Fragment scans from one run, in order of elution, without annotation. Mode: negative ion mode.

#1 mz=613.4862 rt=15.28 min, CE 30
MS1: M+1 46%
188.816 75
339.211 79
344.314 73
459.780 100

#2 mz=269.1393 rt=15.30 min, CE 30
62.986 62
269.140 100

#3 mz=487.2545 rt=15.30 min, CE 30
59.014 100
87.009 37
435.917 34

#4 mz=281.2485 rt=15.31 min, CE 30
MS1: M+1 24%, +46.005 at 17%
237.186 1
281.249 100

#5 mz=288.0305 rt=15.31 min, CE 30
59.014 100
185.964 5
203.973 11
227.973 14
228.981 5
239.218 1

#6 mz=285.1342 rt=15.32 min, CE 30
59.014 100
87.009 40
121.030 30
203.110 29
281.058 33
285.134 52

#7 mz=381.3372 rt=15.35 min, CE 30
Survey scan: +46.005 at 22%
75.175 18
88.268 15
94.757 16
101.674 19
115.918 16
381.335 100

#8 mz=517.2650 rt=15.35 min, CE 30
59.014 100
112.986 42
113.061 47
302.278 40
356.963 34
434.411 39

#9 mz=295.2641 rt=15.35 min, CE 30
87.938 16
150.883 15
295.265 100

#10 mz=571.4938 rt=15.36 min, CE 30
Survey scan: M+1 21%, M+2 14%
87.009 100
95.183 81
157.063 89

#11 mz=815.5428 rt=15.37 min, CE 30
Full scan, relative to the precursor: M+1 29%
94.984 22
144.099 17
267.234 47
281.249 100
308.157 22
411.894 19

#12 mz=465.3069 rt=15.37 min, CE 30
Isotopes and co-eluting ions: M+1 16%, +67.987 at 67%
59.014 100
101.097 22
113.061 19
405.289 52

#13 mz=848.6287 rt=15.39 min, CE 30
122.985 3
168.043 45
169.046 4
281.249 3
282.252 4
283.261 3
284.267 3
773.618 15
774.621 100
775.623 8

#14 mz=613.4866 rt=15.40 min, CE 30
104.333 100
246.251 94
446.056 82
539.342 89

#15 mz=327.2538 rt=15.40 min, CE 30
59.014 44
86.878 27
87.009 26
157.898 22
280.948 20
309.245 34
327.256 100

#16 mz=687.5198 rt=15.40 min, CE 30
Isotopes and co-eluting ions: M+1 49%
158.974 100
185.085 80
241.219 98
387.171 73

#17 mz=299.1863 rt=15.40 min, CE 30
57.035 50
59.014 80
87.009 52
135.081 33
217.004 100

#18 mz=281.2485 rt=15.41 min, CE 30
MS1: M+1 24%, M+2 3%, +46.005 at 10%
237.186 1
281.249 100

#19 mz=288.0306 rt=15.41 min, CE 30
59.014 100
183.986 1
185.964 6
203.974 13
217.275 1
227.973 13
228.980 4
245.117 1
258.099 1

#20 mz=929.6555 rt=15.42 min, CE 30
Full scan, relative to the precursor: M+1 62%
141.017 100
168.043 8
535.060 5
773.620 25

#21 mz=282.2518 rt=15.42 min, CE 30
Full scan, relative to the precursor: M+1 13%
83.050 7
99.045 8
169.186 6
273.958 7
282.252 100

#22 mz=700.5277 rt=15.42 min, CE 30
130.088 15
158.976 20
209.906 15
253.218 48
267.233 100
281.249 27
342.264 15
451.820 18
458.559 16
700.521 17

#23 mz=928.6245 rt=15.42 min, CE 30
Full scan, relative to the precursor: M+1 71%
140.044 6
141.017 100
368.821 7
458.363 7

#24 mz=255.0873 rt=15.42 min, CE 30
70.956 100

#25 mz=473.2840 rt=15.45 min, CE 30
57.035 9
59.014 24
60.086 6
87.009 9
96.042 7
143.072 7
146.896 6
169.156 6
450.131 7
473.282 100

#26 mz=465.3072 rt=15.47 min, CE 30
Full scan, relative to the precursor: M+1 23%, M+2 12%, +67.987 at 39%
59.014 100
116.990 15
340.048 18
405.287 33

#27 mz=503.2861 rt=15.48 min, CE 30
57.035 28
59.014 100
160.871 24
389.248 28

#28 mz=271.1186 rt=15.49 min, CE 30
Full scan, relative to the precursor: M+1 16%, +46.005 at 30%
59.014 28
87.009 33
271.121 100

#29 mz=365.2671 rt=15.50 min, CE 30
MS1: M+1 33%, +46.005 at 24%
114.850 16
197.177 20
269.872 18
283.264 100
315.826 16

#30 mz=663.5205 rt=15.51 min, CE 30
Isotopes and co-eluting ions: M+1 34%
76.143 83
87.242 90
98.688 100
106.180 80
149.484 84
164.779 92
212.022 82
275.664 88
392.542 84
605.561 95

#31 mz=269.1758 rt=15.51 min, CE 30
69.957 48
269.176 100

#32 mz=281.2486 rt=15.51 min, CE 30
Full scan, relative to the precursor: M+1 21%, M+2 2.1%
237.186 1
281.249 100

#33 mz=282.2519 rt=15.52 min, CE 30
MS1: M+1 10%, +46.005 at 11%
50.998 7
57.035 6
282.252 100

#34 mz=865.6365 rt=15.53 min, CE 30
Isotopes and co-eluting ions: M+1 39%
107.850 92
343.585 100
398.750 90

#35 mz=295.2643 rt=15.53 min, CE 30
63.704 16
295.265 100

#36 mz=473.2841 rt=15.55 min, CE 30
50.955 9
59.014 37
87.009 10
473.282 100

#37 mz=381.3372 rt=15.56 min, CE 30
118.140 24
121.030 27
149.024 27
217.004 51
280.191 24
370.137 25
381.338 100

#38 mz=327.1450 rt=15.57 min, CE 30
59.014 100
97.066 51
146.982 36

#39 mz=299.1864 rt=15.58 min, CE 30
59.014 89
87.009 44
217.004 100
259.780 25

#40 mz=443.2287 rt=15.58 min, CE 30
59.014 100
88.872 23
226.908 25
287.339 27

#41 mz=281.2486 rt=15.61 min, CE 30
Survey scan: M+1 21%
199.097 1
281.249 100

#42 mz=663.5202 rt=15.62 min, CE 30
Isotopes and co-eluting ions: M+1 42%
118.541 81
132.198 80
250.154 84
275.569 100
308.186 91

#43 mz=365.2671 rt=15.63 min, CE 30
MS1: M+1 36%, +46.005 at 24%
59.014 20
149.089 13
283.265 100
365.271 18

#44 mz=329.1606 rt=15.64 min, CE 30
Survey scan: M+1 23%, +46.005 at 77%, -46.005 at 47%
59.014 100
87.009 26
143.072 44
329.163 56

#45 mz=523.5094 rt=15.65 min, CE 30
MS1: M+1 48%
61.988 21
130.033 9
197.918 9
240.119 8
523.512 100

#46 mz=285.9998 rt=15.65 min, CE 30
59.014 100
127.165 16

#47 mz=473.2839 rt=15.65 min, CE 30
59.014 35
61.988 8
87.009 12
367.370 7
473.282 100

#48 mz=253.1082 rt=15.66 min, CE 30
79.886 14
156.028 15
209.155 100

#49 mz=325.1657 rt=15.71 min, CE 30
59.932 73
113.061 78
281.250 100
282.804 74
284.127 82

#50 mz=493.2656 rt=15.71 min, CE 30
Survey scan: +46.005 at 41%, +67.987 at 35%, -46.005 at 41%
59.014 100
61.989 85
87.009 74
97.066 75
112.977 66
266.833 62
269.788 66
417.161 65

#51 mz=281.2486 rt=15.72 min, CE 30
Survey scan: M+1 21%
281.141 1
281.183 1
281.249 100
281.312 1
281.330 1

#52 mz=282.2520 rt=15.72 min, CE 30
69.892 7
98.913 8
220.766 6
246.013 7
282.252 100

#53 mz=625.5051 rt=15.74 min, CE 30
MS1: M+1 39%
70.756 91
81.872 98
123.334 92
243.811 96
591.697 100

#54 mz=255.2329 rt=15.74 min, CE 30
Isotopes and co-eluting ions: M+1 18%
255.124 1
255.161 1
255.198 9
255.233 100
255.259 2
255.287 1
255.303 1

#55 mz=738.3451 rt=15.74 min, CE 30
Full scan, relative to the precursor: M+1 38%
201.855 84
551.397 99
566.460 100
699.370 86

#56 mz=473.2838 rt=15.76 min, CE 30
59.014 41
69.034 7
108.067 8
154.040 7
473.282 100

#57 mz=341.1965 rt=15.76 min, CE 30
51.013 46
59.014 100
90.947 41
99.976 48
112.986 73
149.014 47
341.192 52

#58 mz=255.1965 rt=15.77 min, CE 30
204.163 6
255.198 100

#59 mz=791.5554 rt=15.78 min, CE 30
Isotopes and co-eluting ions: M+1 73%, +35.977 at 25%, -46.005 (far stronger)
279.233 100
281.249 17
295.265 15
391.193 12
404.168 13
709.165 16
728.558 31

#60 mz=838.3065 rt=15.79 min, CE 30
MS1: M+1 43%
100.934 100
158.977 52
192.004 39
264.132 39
328.384 45
393.862 38
464.259 47
599.860 41
627.551 38

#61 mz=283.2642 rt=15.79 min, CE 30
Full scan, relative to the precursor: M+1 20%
83.050 1
283.264 100

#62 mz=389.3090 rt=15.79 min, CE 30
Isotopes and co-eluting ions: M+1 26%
59.014 100
77.055 4
87.009 4
296.153 4

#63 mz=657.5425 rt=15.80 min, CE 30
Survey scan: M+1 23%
83.055 36
597.563 100

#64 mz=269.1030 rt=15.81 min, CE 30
72.993 100

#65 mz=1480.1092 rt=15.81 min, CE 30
279.233 100
728.561 39
1044.649 9
1155.953 11

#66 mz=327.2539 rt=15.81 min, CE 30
59.014 60
121.937 19
327.257 100

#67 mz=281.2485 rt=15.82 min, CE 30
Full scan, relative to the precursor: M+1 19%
237.186 1
281.249 100

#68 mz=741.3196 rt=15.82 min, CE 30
140.012 2
145.051 2
281.215 2
281.249 100
282.252 24
295.263 10
296.270 2
458.305 2
476.315 8
477.319 3

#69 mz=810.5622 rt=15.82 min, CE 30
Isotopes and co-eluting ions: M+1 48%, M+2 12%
259.280 1
279.233 100
280.237 5
404.829 2
448.317 3
466.332 8
467.981 1
728.561 27
729.564 3
742.857 1

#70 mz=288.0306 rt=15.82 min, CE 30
59.014 100
185.963 5
203.973 13
227.974 17
228.981 4

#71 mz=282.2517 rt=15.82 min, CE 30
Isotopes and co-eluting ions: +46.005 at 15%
91.936 7
102.111 6
110.847 7
114.895 7
282.252 100

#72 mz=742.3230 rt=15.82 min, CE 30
253.923 5
279.233 7
281.249 100
282.252 77
283.256 13
295.266 8
296.269 8

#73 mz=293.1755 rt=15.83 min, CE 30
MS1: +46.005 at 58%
149.047 25
193.161 100
249.187 55
293.178 53

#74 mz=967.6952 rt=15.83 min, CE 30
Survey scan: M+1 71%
138.016 4
290.319 4
422.243 4
864.952 4
967.696 100

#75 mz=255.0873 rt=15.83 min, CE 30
206.033 98
255.087 100

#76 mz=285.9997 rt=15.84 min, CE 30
59.014 100
196.166 14
269.298 15

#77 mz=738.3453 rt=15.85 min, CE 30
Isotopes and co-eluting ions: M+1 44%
83.231 95
98.845 93
266.252 100

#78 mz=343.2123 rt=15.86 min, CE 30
50.294 24
59.014 100
88.663 26
92.498 25
94.363 22
105.968 25
160.213 25

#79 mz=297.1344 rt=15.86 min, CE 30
75.936 100

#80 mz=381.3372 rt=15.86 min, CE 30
59.529 19
66.785 16
154.632 16
337.283 14
371.664 16
381.335 100

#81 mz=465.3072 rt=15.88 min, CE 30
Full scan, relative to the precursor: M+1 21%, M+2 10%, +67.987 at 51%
59.014 100
322.278 14
405.289 40

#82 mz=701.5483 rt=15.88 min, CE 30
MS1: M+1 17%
188.016 80
267.236 77
327.828 90
503.182 100

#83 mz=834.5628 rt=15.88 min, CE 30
168.044 8
269.249 51
283.264 50
284.270 5
305.249 100
306.254 6
464.317 12
752.559 21
759.635 16
760.605 32

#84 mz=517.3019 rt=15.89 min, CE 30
59.014 100
88.737 38
94.799 38
123.068 39
248.707 36
504.439 42

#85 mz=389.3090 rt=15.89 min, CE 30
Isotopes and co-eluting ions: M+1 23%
57.035 3
59.014 100
67.885 3
107.014 3

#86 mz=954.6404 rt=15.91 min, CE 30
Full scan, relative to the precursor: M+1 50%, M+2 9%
141.017 100
295.265 4

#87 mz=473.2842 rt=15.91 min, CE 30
59.014 24
87.009 6
143.072 7
196.126 5
473.283 100

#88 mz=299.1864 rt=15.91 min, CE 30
59.014 100
87.009 66
89.998 26
92.933 28
113.061 31
217.004 81
260.068 36
281.176 35
299.189 73

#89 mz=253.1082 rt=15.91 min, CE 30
65.064 14
67.090 14
209.155 100

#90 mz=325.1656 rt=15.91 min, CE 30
81.971 65
325.166 100

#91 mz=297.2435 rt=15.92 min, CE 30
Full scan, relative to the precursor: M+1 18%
59.014 4
297.244 100

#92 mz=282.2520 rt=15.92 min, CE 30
60.798 6
60.877 6
60.881 6
161.649 7
201.026 8
272.933 8
282.252 100

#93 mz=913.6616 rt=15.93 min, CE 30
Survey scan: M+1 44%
141.017 100
275.110 3
307.357 3
544.275 3
757.623 27

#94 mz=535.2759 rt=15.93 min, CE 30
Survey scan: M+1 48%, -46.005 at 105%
57.035 70
59.014 100
97.066 93
99.045 63
146.081 55
186.190 53
206.153 52
331.934 77
483.997 54

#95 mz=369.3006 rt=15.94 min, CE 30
59.014 77
233.747 26
256.108 28
282.695 28
369.298 100

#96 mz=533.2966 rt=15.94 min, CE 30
64.976 94
71.000 92
85.926 100
294.040 93
502.056 98

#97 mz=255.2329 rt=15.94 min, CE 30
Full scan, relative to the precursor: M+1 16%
255.123 1
255.161 1
255.197 11
255.233 100
255.260 2
255.287 1
255.303 1

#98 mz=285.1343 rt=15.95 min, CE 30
59.014 100
285.137 42

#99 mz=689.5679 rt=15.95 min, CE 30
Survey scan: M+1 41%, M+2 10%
82.273 44
107.718 44
129.557 53
133.469 48
136.039 47
241.217 100
629.587 69

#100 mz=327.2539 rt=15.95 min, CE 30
59.014 63
87.009 27
99.045 26
250.140 20
327.257 100

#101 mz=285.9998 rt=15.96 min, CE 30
59.014 100
65.028 19

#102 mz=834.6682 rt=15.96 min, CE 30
168.043 25
269.250 18
283.266 18
305.249 32
752.562 7
757.619 26
758.628 15
759.636 29
760.631 100
761.640 6

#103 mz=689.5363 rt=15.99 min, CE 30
74.048 69
208.005 77
589.171 83
629.579 100

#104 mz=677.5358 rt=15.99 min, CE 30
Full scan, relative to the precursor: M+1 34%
77.196 84
215.081 90
540.115 100

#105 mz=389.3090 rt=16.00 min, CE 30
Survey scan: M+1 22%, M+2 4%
59.014 100
69.999 4
73.771 4
75.580 4
85.669 3
87.009 4
97.717 3

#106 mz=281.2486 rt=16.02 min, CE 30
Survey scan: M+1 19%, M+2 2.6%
237.186 1
281.249 100

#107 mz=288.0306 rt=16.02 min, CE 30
59.014 100
130.175 1
185.964 4
203.973 12
227.973 15
228.001 2
228.981 4
252.848 1

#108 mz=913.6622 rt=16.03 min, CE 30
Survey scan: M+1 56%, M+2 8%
141.017 100
266.294 5
324.990 5
553.158 6
757.622 24
758.623 6

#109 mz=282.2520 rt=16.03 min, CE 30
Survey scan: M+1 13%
59.014 7
68.167 7
70.198 6
82.841 7
127.806 8
282.253 100

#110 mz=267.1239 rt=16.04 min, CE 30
71.912 90
74.145 92
82.551 100
93.476 97

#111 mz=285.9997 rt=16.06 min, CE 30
59.014 100
72.811 21

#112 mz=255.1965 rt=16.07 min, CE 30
97.066 6
255.197 100

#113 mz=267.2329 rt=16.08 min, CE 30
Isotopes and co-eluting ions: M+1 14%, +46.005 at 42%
72.984 8
79.907 6
110.812 6
126.174 6
147.723 8
267.233 100

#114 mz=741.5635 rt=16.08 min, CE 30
267.234 5
281.249 100
282.252 52
295.264 7
307.264 5
308.266 5
476.315 4
477.317 5
478.327 3
741.561 12

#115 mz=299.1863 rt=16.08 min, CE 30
59.014 40
87.009 64
217.004 64
281.213 23
299.189 100

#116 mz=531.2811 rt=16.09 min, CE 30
59.014 100
61.709 57
61.988 56
63.278 55
84.208 56
87.009 67
139.606 61
332.441 68

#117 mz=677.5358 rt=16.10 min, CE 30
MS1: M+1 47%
81.914 78
141.357 97
163.317 85
166.518 84
225.445 100
436.981 77
638.989 88

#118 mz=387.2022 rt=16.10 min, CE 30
59.014 100
62.988 21
87.009 26
370.076 21

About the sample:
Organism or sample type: Caenorhabditis elegans
Acquired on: Thermo Orbitrap ID-X Tribrid
Study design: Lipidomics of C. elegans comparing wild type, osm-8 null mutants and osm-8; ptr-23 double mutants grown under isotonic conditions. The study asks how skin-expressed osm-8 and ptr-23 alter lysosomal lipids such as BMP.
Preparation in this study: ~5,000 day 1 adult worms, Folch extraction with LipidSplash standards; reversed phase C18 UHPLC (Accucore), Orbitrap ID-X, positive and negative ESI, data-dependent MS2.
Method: negative mode lipidomics, C18
Genotype: osm-8(dr170) mutant
Time: day 1 adult
Medium: NGM plates with OP50, 51 mM NaCl
Material: whole worms (day 1 adults)
Data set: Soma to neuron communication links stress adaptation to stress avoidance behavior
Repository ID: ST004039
